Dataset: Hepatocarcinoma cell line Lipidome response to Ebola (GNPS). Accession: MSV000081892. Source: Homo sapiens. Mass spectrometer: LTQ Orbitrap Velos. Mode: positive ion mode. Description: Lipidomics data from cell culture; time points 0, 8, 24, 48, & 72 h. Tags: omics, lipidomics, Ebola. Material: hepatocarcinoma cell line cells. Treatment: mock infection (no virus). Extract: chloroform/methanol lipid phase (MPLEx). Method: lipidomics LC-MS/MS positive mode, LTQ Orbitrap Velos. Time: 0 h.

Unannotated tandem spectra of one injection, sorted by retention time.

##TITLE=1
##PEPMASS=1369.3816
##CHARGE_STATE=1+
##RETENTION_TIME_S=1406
peak mz RA
1 342.060 22
2 355.081 50
3 356.132 16
4 429.305 48
5 430.134 28
6 503.219 30
7 504.125 30
8 1332.523 30
9 1333.717 100
10 1334.518 72
//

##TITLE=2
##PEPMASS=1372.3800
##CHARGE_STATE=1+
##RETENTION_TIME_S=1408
peak mz RA
1 343.137 16
2 355.141 28
3 356.120 34
4 357.053 25
5 429.184 29
6 431.200 16
7 1184.536 15
8 1334.254 20
9 1336.752 100
10 1337.482 56
//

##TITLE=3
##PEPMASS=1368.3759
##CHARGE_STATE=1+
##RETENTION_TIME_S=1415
peak mz RA
1 355.155 50
2 370.827 45
3 802.904 37
4 836.847 34
5 1198.249 40
6 1281.023 46
7 1322.766 40
8 1333.823 68
9 1351.336 42
10 1357.594 100
//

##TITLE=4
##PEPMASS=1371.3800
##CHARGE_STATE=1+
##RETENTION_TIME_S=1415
peak mz RA
1 355.133 39
2 429.151 51
3 430.249 30
4 989.594 29
5 1322.234 43
6 1323.931 43
7 1334.354 34
8 1335.802 100
9 1336.473 77
10 1353.074 49
//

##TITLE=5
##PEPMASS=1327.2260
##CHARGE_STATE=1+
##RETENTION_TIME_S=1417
peak mz RA
1 967.509 21
2 1101.223 71
3 1188.439 29
4 1189.207 52
5 1203.093 24
6 1205.190 61
7 1221.213 36
8 1277.047 47
9 1292.454 34
10 1293.292 100
//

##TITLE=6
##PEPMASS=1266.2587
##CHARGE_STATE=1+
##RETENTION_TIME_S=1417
peak mz RA
1 914.824 13
2 1040.124 32
3 1054.415 17
4 1128.155 56
5 1142.409 33
6 1158.145 13
7 1215.772 33
8 1216.436 100
9 1223.099 17
10 1232.206 82
//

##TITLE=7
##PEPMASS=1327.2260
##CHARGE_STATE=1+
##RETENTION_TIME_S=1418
peak mz RA
1 1099.156 21
2 1100.109 37
3 1114.358 18
4 1187.093 63
5 1188.180 100
6 1203.870 67
7 1220.207 45
8 1266.613 20
9 1276.025 97
10 1292.047 41
//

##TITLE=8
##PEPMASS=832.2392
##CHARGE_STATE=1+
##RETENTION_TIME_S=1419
peak mz RA
1 149.045 32
2 221.085 46
3 225.043 19
4 281.051 43
5 285.010 25
6 299.062 37
7 341.018 23
8 355.070 100
9 359.029 21
10 415.037 26
//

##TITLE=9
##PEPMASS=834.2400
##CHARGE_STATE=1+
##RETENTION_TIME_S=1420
peak mz RA
1 149.045 56
2 221.084 61
3 225.043 29
4 239.095 24
5 281.051 53
6 285.010 30
7 299.062 45
8 355.070 100
9 356.070 50
10 357.068 69
//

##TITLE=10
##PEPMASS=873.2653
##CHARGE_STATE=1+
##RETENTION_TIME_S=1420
peak mz RA
1 309.184 20
2 689.844 14
3 690.757 48
4 731.829 100
5 732.676 20
6 813.547 63
7 829.770 50
8 830.917 17
9 854.844 21
10 855.735 26
//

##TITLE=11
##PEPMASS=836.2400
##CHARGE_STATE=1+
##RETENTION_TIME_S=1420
peak mz RA
1 149.045 51
2 221.084 57
3 281.051 39
4 283.048 38
5 301.059 40
6 355.070 60
7 356.070 52
8 357.067 100
9 358.068 40
10 652.601 45
//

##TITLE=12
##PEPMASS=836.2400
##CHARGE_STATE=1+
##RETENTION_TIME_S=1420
peak mz RA
1 282.062 15
2 283.109 17
3 355.116 56
4 356.129 56
5 357.155 100
6 358.107 45
7 359.084 32
8 431.179 13
9 505.176 18
10 776.757 27
//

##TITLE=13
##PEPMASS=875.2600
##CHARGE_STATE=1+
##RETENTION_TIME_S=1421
peak mz RA
1 541.046 46
2 587.637 46
3 691.579 65
4 733.585 41
5 815.094 79
6 815.802 54
7 835.882 35
8 843.613 46
9 856.968 68
10 857.944 100
//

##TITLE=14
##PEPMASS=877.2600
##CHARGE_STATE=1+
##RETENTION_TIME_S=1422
peak mz RA
1 186.116 35
2 603.740 41
3 689.618 40
4 735.765 85
5 736.898 64
6 816.898 42
7 817.737 100
8 818.783 94
9 840.927 49
10 847.624 44
//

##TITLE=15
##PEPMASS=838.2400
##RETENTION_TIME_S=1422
peak mz RA
1 146.982 10
2 632.635 3
3 654.616 70
4 778.608 100
//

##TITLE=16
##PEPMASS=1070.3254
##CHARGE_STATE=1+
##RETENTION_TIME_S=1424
peak mz RA
1 341.051 31
2 355.098 65
3 356.042 23
4 371.133 55
5 372.092 29
6 429.116 42
7 430.079 35
8 445.133 50
9 446.152 45
10 1014.737 100
//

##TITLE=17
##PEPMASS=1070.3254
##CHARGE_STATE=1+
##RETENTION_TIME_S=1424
peak mz RA
1 211.780 3
2 360.110 3
3 477.344 3
4 595.114 3
5 900.468 11
6 901.462 24
7 956.520 24
8 957.525 100
9 958.522 5
10 1013.591 10
//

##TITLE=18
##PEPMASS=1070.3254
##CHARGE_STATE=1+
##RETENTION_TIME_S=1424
peak mz RA
1 325.086 6
2 341.012 12
3 355.073 21
4 371.123 23
5 429.184 17
6 445.138 23
7 957.725 14
8 1012.773 14
9 1013.790 100
10 1014.786 19
//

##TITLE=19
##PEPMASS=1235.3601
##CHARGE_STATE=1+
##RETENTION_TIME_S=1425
peak mz RA
1 429.140 76
2 811.928 59
3 835.872 69
4 947.136 57
5 1009.878 61
6 1112.924 62
7 1149.048 79
8 1178.035 65
9 1200.212 100
10 1218.492 63
//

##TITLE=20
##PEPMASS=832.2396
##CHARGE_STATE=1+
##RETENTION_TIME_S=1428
peak mz RA
1 149.045 35
2 221.084 43
3 225.043 19
4 281.051 42
5 285.010 24
6 299.062 35
7 341.018 22
8 355.070 100
9 359.029 22
10 415.037 23
//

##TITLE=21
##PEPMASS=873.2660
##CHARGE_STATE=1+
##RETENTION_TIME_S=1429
peak mz RA
1 617.585 22
2 689.835 25
3 796.589 28
4 812.434 40
5 813.043 48
6 813.776 69
7 814.802 100
8 815.755 19
9 854.909 44
10 855.863 34
//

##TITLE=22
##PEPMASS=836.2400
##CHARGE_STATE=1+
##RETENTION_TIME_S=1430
peak mz RA
1 146.982 12
2 149.045 10
3 221.084 8
4 355.071 7
5 356.070 7
6 357.068 13
7 652.601 100
8 653.606 22
9 776.594 30
10 777.599 7
//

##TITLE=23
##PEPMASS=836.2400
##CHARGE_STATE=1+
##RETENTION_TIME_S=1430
peak mz RA
1 283.110 2
2 355.043 4
3 356.038 6
4 357.105 11
5 358.090 5
6 359.172 2
7 652.696 4
8 653.790 3
9 776.694 100
10 777.690 48
//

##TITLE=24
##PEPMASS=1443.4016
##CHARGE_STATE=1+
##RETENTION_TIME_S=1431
peak mz RA
1 355.210 5
2 357.127 7
3 429.244 17
4 430.238 15
5 431.077 8
6 503.227 21
7 504.320 5
8 1393.163 7
9 1407.734 32
10 1409.261 100
//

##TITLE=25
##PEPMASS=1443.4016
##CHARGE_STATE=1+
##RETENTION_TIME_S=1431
peak mz RA
1 326.063 15
2 340.959 18
3 355.233 40
4 415.174 12
5 429.249 40
6 503.249 18
7 504.213 13
8 1406.080 13
9 1406.948 22
10 1408.221 100
//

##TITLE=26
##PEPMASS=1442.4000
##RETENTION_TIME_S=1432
peak mz RA
1 325.086 11
2 341.161 16
3 355.086 44
4 429.134 71
5 503.219 34
6 895.723 9
7 1405.142 12
8 1406.088 26
9 1406.726 21
10 1407.409 100
//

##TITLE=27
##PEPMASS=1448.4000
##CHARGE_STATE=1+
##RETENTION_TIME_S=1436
peak mz RA
1 1388.523 66
2 1412.284 89
3 1413.267 100
//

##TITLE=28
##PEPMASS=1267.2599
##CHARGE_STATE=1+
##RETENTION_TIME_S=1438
peak mz RA
1 823.848 54
2 1129.042 53
3 1161.533 44
4 1180.370 57
5 1183.024 60
6 1208.292 61
7 1216.953 71
8 1217.576 53
9 1233.308 51
10 1250.208 100
//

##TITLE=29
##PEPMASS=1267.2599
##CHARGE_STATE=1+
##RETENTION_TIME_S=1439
peak mz RA
1 641.004 50
2 754.714 39
3 862.282 43
4 1040.231 69
5 1128.263 79
6 1179.050 100
7 1216.419 51
8 1237.970 37
9 1249.074 86
10 1250.040 43
//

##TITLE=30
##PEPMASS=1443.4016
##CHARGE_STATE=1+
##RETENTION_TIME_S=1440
peak mz RA
1 355.119 53
2 547.658 33
3 807.113 34
4 821.751 48
5 897.681 100
6 1222.243 36
7 1382.449 36
8 1384.199 46
9 1407.016 37
10 1409.112 96
//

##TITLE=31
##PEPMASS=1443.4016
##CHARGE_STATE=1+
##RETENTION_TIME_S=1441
peak mz RA
1 623.711 42
2 896.661 41
3 897.636 46
4 1189.135 80
5 1189.885 46
6 1267.069 47
7 1355.132 100
8 1406.983 55
9 1407.961 80
10 1408.594 45
//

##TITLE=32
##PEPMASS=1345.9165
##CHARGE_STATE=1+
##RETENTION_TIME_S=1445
peak mz RA
1 1257.642 41
2 1261.065 40
3 1284.920 33
4 1286.533 56
5 1300.275 33
6 1301.478 28
7 1302.520 32
8 1327.042 32
9 1328.266 100
10 1336.660 31
//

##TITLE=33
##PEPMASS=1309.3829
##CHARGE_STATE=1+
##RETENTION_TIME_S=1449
peak mz RA
1 357.169 38
2 429.202 27
3 1134.200 23
4 1148.084 24
5 1220.393 35
6 1222.179 35
7 1260.232 28
8 1261.590 100
9 1292.096 42
10 1293.383 33
//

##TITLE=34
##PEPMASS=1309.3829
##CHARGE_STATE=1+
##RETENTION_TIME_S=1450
peak mz RA
1 355.137 48
2 429.143 67
3 579.766 38
4 1133.162 96
5 1147.551 49
6 1221.253 97
7 1246.002 54
8 1260.524 100
9 1274.599 67
10 1291.196 44
//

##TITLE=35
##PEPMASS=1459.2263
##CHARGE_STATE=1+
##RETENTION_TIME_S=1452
peak mz RA
1 895.608 47
2 1101.776 56
3 1147.114 76
4 1204.839 66
5 1205.742 62
6 1235.287 67
7 1402.000 100
8 1424.870 77
9 1427.285 66
10 1441.790 46
//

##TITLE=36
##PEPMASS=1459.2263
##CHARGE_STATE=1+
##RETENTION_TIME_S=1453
peak mz RA
1 1234.228 19
2 1247.357 15
3 1248.319 36
4 1321.339 13
5 1322.272 34
6 1335.100 21
7 1336.229 100
8 1352.130 30
9 1410.419 17
10 1424.345 25
//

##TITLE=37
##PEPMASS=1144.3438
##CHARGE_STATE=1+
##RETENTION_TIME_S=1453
peak mz RA
1 267.052 31
2 340.917 37
3 355.197 94
4 371.185 82
5 429.297 100
6 445.295 76
7 503.143 39
8 834.704 51
9 968.201 37
10 1056.997 91
//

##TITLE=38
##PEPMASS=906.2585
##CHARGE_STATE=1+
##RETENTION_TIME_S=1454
peak mz RA
1 149.045 46
2 221.084 66
3 225.043 42
4 281.051 47
5 285.010 31
6 299.062 42
7 341.018 71
8 355.070 100
9 359.029 72
10 429.089 31
//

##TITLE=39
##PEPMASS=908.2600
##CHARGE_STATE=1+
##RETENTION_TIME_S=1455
peak mz RA
1 149.045 79
2 221.084 100
3 225.043 59
4 281.051 64
5 299.062 56
6 341.018 75
7 355.070 99
8 356.070 51
9 357.068 56
10 359.029 86
//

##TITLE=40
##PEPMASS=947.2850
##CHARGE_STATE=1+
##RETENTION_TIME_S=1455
peak mz RA
1 545.426 50
2 764.821 47
3 859.844 46
4 888.687 40
5 895.690 44
6 900.822 46
7 910.773 73
8 911.854 100
9 928.838 65
10 929.930 37
//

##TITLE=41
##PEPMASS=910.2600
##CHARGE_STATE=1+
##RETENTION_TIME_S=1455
peak mz RA
1 149.045 81
2 221.085 100
3 225.043 54
4 341.017 60
5 343.015 72
6 355.070 69
7 356.071 64
8 357.068 86
9 359.031 61
10 361.026 70
//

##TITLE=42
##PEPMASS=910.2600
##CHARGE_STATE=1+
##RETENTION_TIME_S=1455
peak mz RA
1 343.049 24
2 355.148 40
3 356.141 32
4 357.136 44
5 358.140 21
6 429.169 51
7 430.212 60
8 431.157 100
9 432.160 55
10 433.164 27
//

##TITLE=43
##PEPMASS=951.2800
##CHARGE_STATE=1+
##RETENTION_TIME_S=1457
peak mz RA
1 446.441 43
2 719.530 37
3 723.472 39
4 866.080 69
5 890.968 41
6 891.608 46
7 892.664 76
8 907.707 38
9 915.692 100
10 919.911 42
//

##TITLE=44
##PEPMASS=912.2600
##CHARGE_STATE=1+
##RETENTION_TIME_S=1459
peak mz RA
1 149.044 99
2 223.084 96
3 357.069 87
4 361.029 90
5 634.466 83
6 896.187 100
//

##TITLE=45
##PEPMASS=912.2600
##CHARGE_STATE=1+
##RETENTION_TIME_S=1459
peak mz RA
1 343.052 28
2 356.120 30
3 357.114 56
4 358.125 40
5 359.078 31
6 430.143 47
7 431.135 100
8 432.118 98
9 433.119 76
10 434.135 30
//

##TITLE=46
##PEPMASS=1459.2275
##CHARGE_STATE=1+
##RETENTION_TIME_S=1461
peak mz RA
1 1066.677 22
2 1073.328 39
3 1235.130 40
4 1249.238 41
5 1323.119 71
6 1337.322 59
7 1411.101 100
8 1425.259 24
9 1426.988 52
10 1442.751 33
//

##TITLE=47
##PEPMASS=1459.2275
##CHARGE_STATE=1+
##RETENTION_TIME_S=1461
peak mz RA
1 1234.273 33
2 1247.195 26
3 1248.208 49
4 1321.190 27
5 1322.222 72
6 1335.546 53
7 1336.314 100
8 1352.265 21
9 1409.404 25
10 1410.260 52
//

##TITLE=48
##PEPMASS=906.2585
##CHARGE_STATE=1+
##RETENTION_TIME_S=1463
peak mz RA
1 149.045 48
2 221.085 65
3 225.043 39
4 281.051 46
5 285.010 31
6 299.062 40
7 341.018 71
8 355.070 100
9 359.029 73
10 429.089 32
//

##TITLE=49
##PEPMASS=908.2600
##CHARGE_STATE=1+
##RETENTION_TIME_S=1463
peak mz RA
1 149.045 75
2 221.084 86
3 225.043 60
4 281.051 51
5 299.062 46
6 341.017 68
7 355.070 100
8 356.071 45
9 357.068 46
10 359.029 71
//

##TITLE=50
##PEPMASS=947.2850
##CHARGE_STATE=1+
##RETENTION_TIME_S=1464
peak mz RA
1 590.296 54
2 708.473 100
3 805.872 60
4 872.811 56
5 887.235 61
6 888.819 83
7 911.924 86
8 917.504 55
9 929.160 72
10 930.058 72
//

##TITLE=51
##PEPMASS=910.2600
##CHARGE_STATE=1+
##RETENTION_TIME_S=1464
peak mz RA
1 149.045 77
2 221.084 92
3 225.043 42
4 299.062 43
5 341.017 52
6 355.070 72
7 356.071 58
8 357.068 100
9 359.030 54
10 361.027 55
//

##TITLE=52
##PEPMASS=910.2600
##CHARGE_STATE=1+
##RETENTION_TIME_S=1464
peak mz RA
1 343.091 31
2 355.173 36
3 356.083 26
4 357.162 43
5 358.151 30
6 429.213 51
7 430.122 54
8 431.137 100
9 432.175 60
10 433.235 31
//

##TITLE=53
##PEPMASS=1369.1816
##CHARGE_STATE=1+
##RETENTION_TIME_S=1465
peak mz RA
1 795.595 4
2 849.580 7
3 1087.100 3
4 1161.224 8
5 1175.171 8
6 1248.345 8
7 1249.188 50
8 1336.729 32
9 1337.392 100
10 1353.080 10
//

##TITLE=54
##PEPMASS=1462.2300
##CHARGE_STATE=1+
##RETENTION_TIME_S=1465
peak mz RA
1 869.531 21
2 871.476 25
3 1161.141 25
4 1237.137 31
5 1325.169 70
6 1339.280 100
7 1366.178 23
8 1413.280 36
9 1427.342 78
10 1428.258 23
//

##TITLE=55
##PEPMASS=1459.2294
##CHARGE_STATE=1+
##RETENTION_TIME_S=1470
peak mz RA
1 1160.597 41
2 1161.228 28
3 1234.319 32
4 1235.155 60
5 1249.217 59
6 1323.227 89
7 1337.350 60
8 1411.189 100
9 1425.376 68
10 1427.329 40
//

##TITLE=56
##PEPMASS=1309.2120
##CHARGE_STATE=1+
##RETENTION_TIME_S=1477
peak mz RA
1 1027.186 5
2 1100.298 5
3 1101.232 18
4 1115.279 11
5 1188.539 15
6 1189.314 38
7 1203.265 3
8 1276.059 4
9 1277.251 100
10 1293.175 16
//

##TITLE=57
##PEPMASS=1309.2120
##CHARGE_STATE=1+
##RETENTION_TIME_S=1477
peak mz RA
1 1025.363 3
2 1026.241 4
3 1099.204 4
4 1100.291 19
5 1113.317 3
6 1114.264 8
7 1187.425 13
8 1188.280 44
9 1276.190 100
10 1292.278 18
//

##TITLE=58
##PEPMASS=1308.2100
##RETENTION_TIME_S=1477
peak mz RA
1 1011.071 3
2 1025.122 6
3 1099.104 26
4 1113.133 13
5 1186.634 11
6 1187.310 57
7 1201.320 5
8 1275.139 100
9 1290.522 4
10 1291.253 18
//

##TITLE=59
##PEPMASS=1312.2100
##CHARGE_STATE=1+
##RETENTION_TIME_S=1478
peak mz RA
1 1029.165 5
2 1102.190 6
3 1103.152 18
4 1117.213 12
5 1190.470 22
6 1191.235 50
7 1278.321 17
8 1279.222 100
9 1294.260 6
10 1295.241 21
//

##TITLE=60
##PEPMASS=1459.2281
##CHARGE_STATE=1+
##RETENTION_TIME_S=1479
peak mz RA
1 841.465 56
2 859.513 15
3 867.461 85
4 869.451 100
5 885.495 32
6 887.513 44
7 895.606 34
8 1179.705 24
9 1205.789 60
10 1323.153 15
//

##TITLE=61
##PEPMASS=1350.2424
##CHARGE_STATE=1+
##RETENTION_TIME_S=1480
peak mz RA
1 429.347 47
2 540.504 44
3 1146.998 46
4 1185.495 48
5 1262.707 49
6 1273.060 45
7 1291.432 58
8 1333.156 100
9 1334.365 54
10 1337.656 44
//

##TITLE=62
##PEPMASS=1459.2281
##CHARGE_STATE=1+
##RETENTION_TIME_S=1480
peak mz RA
1 1160.266 16
2 1234.223 24
3 1247.366 22
4 1248.270 48
5 1322.273 35
6 1335.327 33
7 1336.299 100
8 1352.299 22
9 1410.361 27
10 1424.217 50
//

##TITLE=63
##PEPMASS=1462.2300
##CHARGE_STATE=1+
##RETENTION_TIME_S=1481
peak mz RA
1 867.449 58
2 868.607 72
3 869.577 82
4 870.563 45
5 871.562 49
6 886.604 47
7 1207.812 49
8 1237.107 100
9 1251.422 40
10 1428.971 38
//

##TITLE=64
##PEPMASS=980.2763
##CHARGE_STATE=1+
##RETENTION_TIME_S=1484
peak mz RA
1 149.045 81
2 221.084 96
3 225.043 67
4 281.051 100
5 285.010 39
6 299.062 86
7 341.018 90
8 355.070 92
9 359.029 84
10 415.037 48
//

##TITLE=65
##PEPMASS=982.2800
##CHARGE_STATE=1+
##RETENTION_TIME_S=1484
peak mz RA
1 149.045 100
2 221.084 91
3 225.043 70
4 239.095 43
5 281.051 94
6 299.062 85
7 341.017 72
8 355.070 72
9 357.068 35
10 359.028 63
//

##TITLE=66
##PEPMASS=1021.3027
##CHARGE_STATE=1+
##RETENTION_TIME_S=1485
peak mz RA
1 543.265 48
2 573.427 27
3 664.988 63
4 695.619 30
5 839.820 48
6 853.849 30
7 976.761 41
8 993.797 53
9 1004.766 100
10 1012.995 42
//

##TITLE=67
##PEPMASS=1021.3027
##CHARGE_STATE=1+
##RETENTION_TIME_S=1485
peak mz RA
1 605.424 26
2 661.752 29
3 663.882 100
4 709.477 29
5 720.006 40
6 841.779 31
7 960.947 76
8 961.890 59
9 1003.986 31
10 1007.779 25
//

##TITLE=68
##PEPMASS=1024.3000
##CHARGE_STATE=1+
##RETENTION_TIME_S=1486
peak mz RA
1 575.455 55
2 640.086 56
3 718.215 68
4 723.857 64
5 896.454 80
6 921.668 78
7 936.295 98
8 937.306 74
9 1006.004 100
10 1007.205 82
//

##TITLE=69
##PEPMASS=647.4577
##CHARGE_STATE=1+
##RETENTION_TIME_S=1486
peak mz RA
1 147.117 2
2 189.164 1
3 291.115 1
4 347.177 7
5 385.230 2
6 403.240 2
7 441.292 16
8 442.295 2
9 591.397 4
10 647.459 100
//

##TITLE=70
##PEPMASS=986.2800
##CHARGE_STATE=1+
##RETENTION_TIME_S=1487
peak mz RA
1 281.082 51
2 283.083 85
3 357.185 52
4 430.130 49
5 431.161 100
6 432.160 79
7 433.128 77
8 505.201 60
9 506.166 56
10 507.159 86
//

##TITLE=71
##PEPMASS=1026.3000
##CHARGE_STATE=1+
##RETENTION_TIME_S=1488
peak mz RA
1 413.268 42
2 723.748 41
3 913.872 42
4 932.242 44
5 963.279 53
6 966.126 48
7 966.997 79
8 1007.949 90
9 1009.217 46
10 1016.958 100
//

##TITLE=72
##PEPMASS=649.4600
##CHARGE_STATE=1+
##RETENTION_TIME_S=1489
peak mz RA
1 347.251 5
2 348.291 6
3 385.328 7
4 386.337 10
5 441.426 49
6 442.346 100
7 443.290 11
8 591.764 8
9 592.520 39
10 593.469 7
//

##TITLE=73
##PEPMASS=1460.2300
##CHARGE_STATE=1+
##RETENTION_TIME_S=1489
peak mz RA
1 859.692 44
2 867.747 86
3 885.785 54
4 887.333 32
5 898.652 52
6 1179.880 100
7 1205.990 71
8 1337.495 31
9 1357.397 34
10 1424.879 62
//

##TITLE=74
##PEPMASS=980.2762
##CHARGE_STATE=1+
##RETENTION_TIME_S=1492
peak mz RA
1 149.045 85
2 221.084 91
3 225.043 66
4 281.051 100
5 285.010 37
6 299.062 94
7 341.018 89
8 355.070 100
9 359.029 83
10 415.037 51
//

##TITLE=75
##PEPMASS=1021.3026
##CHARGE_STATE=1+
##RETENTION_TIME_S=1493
peak mz RA
1 411.294 21
2 663.690 100
3 742.089 21
4 847.874 16
5 875.260 18
6 920.501 20
7 976.138 19
8 978.938 17
9 1002.988 67
10 1007.704 19
//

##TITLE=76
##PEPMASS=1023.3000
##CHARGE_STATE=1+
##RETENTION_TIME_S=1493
peak mz RA
1 263.205 59
2 319.101 74
3 559.709 43
4 853.992 56
5 962.111 40
6 978.135 40
7 979.721 58
8 991.982 56
9 1004.489 82
10 1005.819 100
//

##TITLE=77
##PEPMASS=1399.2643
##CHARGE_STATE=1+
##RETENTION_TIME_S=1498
peak mz RA
1 256.957 12
2 274.970 100
3 549.488 10
4 550.488 11
5 575.498 9
6 576.515 13
7 577.520 11
8 578.532 7
9 791.047 7
10 1213.913 6
//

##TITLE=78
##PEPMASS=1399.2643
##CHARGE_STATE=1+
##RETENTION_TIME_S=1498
peak mz RA
1 822.618 39
2 823.613 40
3 824.651 52
4 825.611 28
5 850.684 46
6 851.624 46
7 852.592 29
8 1189.199 47
9 1277.164 100
10 1293.231 27
//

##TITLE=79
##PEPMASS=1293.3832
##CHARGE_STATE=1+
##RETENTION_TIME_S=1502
peak mz RA
1 341.091 80
2 355.182 100
3 356.191 35
4 371.168 75
5 429.180 67
6 430.164 34
7 445.219 62
8 447.281 74
9 503.201 68
10 1276.454 38
//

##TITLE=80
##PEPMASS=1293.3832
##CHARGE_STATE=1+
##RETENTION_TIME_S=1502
peak mz RA
1 341.111 61
2 355.143 88
3 356.160 40
4 371.182 100
5 372.295 31
6 429.169 91
7 430.181 49
8 445.216 59
9 446.208 26
10 1275.455 34
//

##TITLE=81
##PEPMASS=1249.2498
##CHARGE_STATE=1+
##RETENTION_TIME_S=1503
peak mz RA
1 967.233 11
2 1040.404 7
3 1041.359 20
4 1055.343 10
5 1128.294 12
6 1129.339 48
7 1143.407 9
8 1217.300 100
9 1232.448 7
10 1233.336 20
//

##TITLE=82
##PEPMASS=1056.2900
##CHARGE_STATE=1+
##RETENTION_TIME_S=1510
peak mz RA
1 149.045 89
2 221.084 99
3 225.043 66
4 281.051 79
5 285.010 42
6 299.062 76
7 341.018 51
8 355.070 100
9 356.071 41
10 359.029 52
//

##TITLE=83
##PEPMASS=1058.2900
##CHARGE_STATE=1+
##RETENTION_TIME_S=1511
peak mz RA
1 149.045 90
2 221.084 100
3 225.043 65
4 281.051 61
5 283.049 44
6 285.009 36
7 299.062 65
8 355.070 67
9 356.070 49
10 357.067 71
//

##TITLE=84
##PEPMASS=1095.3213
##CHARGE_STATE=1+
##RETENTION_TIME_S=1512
peak mz RA
1 315.147 47
2 745.612 100
3 785.779 100
4 1023.036 53
5 1032.120 54
6 1051.812 61
7 1074.902 66
8 1076.909 48
9 1077.855 94
10 1093.785 81
//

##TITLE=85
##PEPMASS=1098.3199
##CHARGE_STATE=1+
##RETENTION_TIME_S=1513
peak mz RA
1 549.291 37
2 673.040 30
3 848.634 23
4 853.943 37
5 911.938 100
6 1010.129 38
7 1013.721 27
8 1065.564 22
9 1075.890 23
10 1086.793 47
//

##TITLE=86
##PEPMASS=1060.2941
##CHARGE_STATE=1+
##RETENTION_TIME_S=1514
peak mz RA
1 281.070 28
2 283.150 39
3 355.123 45
4 356.141 54
5 357.117 100
6 358.102 55
7 359.111 47
8 431.134 39
9 432.125 29
10 507.154 28
//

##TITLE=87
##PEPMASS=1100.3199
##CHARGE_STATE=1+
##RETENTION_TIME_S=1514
peak mz RA
1 611.461 60
2 652.792 38
3 769.519 56
4 870.380 38
5 871.922 38
6 944.957 32
7 963.439 36
8 1024.778 43
9 1075.065 58
10 1083.147 100
//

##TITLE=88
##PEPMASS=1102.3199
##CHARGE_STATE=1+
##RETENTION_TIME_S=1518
peak mz RA
1 1014.157 47
2 1042.080 67
3 1042.947 43
4 1043.979 31
5 1045.988 47
6 1047.014 50
7 1067.051 43
8 1075.115 21
9 1084.132 100
10 1085.101 86
//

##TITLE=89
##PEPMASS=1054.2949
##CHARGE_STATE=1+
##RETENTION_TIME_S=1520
peak mz RA
1 149.045 63
2 221.084 82
3 225.043 53
4 239.095 30
5 281.051 76
6 285.010 38
7 299.062 67
8 341.018 57
9 355.070 100
10 359.028 52
//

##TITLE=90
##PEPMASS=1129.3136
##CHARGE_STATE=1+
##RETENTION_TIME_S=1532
peak mz RA
1 149.045 84
2 221.085 100
3 225.043 76
4 239.095 36
5 281.052 67
6 285.010 51
7 299.062 67
8 341.018 65
9 355.070 86
10 359.029 62
//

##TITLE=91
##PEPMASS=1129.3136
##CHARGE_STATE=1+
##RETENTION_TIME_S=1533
peak mz RA
1 281.054 32
2 341.041 45
3 342.090 15
4 355.073 98
5 356.081 44
6 357.078 32
7 429.115 100
8 430.119 59
9 431.099 48
10 503.126 18
//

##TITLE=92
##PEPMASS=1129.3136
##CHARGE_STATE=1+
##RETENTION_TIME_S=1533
peak mz RA
1 149.045 87
2 221.084 100
3 225.043 71
4 281.051 83
5 285.010 50
6 299.062 76
7 341.018 72
8 355.070 87
9 356.070 40
10 359.029 69
//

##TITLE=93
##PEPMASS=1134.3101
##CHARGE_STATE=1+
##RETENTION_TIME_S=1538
peak mz RA
1 355.067 58
2 356.130 68
3 357.110 100
4 358.087 55
5 359.100 42
6 429.110 43
7 430.130 50
8 431.126 98
9 432.092 67
10 433.116 58
//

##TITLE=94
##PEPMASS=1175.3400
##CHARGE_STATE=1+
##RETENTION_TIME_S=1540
peak mz RA
1 737.538 21
2 819.687 29
3 997.411 25
4 1083.238 23
5 1104.028 26
6 1115.260 60
7 1157.115 100
8 1158.096 34
9 1158.805 40
10 1161.899 24
//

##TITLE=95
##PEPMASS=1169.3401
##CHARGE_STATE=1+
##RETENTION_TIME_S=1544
peak mz RA
1 568.316 42
2 706.355 62
3 967.877 33
4 1088.627 31
5 1111.145 30
6 1113.867 50
7 1121.656 42
8 1129.057 51
9 1152.018 100
10 1152.962 65
//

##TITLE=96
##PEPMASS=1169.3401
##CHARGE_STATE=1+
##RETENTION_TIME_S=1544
peak mz RA
1 791.676 15
2 870.686 20
3 1083.949 16
4 1109.200 15
5 1110.911 32
6 1113.866 100
7 1122.908 19
8 1145.711 12
9 1150.923 49
10 1152.086 39
//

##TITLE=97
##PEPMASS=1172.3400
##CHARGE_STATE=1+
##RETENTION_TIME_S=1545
peak mz RA
1 649.664 46
2 663.703 76
3 668.565 53
4 928.175 61
5 1098.733 47
6 1111.993 54
7 1130.549 70
8 1136.214 100
9 1144.793 53
10 1154.231 71
//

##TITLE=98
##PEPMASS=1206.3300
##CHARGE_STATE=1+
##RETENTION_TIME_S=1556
peak mz RA
1 281.022 50
2 341.034 42
3 343.049 39
4 355.101 73
5 356.094 50
6 357.061 68
7 429.122 77
8 430.225 72
9 431.152 100
10 505.136 46
//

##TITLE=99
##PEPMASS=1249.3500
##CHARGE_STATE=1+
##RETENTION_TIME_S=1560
peak mz RA
1 397.462 28
2 624.329 32
3 688.071 29
4 830.670 31
5 900.767 77
6 1011.287 60
7 1078.849 77
8 1189.210 66
9 1213.951 69
10 1232.349 100
//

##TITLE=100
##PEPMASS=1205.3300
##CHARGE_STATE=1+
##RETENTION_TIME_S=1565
peak mz RA
1 281.147 56
2 282.178 35
3 341.092 47
4 355.134 91
5 357.112 32
6 429.184 100
7 430.237 47
8 431.224 51
9 503.221 54
10 504.291 63
//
